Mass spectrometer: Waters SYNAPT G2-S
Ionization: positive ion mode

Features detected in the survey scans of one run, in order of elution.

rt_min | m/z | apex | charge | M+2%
11.58 | 1023.369 | 3.1e2 | - | -
11.58 | 888.568 | 3.0e2 | - | -
11.58 | 171.149 | 2.8e2 | - | -
11.58 | 789.543 | 2.7e2 | - | -
11.58 | 972.370 | 2.6e2 | - | -
11.58 | 124.087 | 2.2e2 | - | -
11.58 | 253.253 | 2.1e2 | - | -
11.58 | 163.149 | 1.7e2 | - | -
11.59 | 901.518 | 5.2e2 | 1 | -
11.59 | 135.118 | 2.1e2 | - | -
11.59 | 150.113 | 2.1e2 | - | -
11.59 | 383.329 | 2.0e2 | - | -
11.59 | 82.998 | 1.6e2 | - | -
11.60 | 567.316 | 4.1e2 | - | -
11.60 | 836.540 | 2.4e2 | - | -
11.60 | 411.301 | 6.0e2 | - | -
11.60 | 151.097 | 5.5e2 | - | -
11.60 | 475.152 | 4.1e2 | - | -
11.60 | 1069.310 | 3.4e2 | 1 | -
11.60 | 89.060 | 2.9e2 | - | -
11.60 | 1043.360 | 2.7e2 | - | -
11.60 | 701.300 | 2.4e2 | - | -
11.60 | 280.236 | 2.2e2 | - | -
11.60 | 348.071 | 1.7e2 | - | -
11.61 | 525.356 | 5.0e2 | - | -
11.61 | 427.300 | 3.1e2 | - | -
11.61 | 1055.328 | 2.7e2 | - | -
11.62 | 495.249 | 4.8e2 | - | -
11.62 | 476.199 | 2.6e2 | - | -
11.62 | 430.038 | 2.6e2 | - | -
11.62 | 903.525 | 1.9e2 | - | -
11.62 | 285.291 | 1.8e2 | - | -
11.63 | 911.545 | 6.0e2 | - | -
11.63 | 461.178 | 2.9e2 | - | -
11.63 | 133.087 | 2.8e2 | - | -
11.63 | 815.561 | 2.4e2 | - | -
11.63 | 604.329 | 2.3e2 | - | -
11.64 | 901.510 | 4.6e2 | - | -
11.64 | 98.985 | 4.2e2 | - | -
11.64 | 834.518 | 3.5e2 | - | -
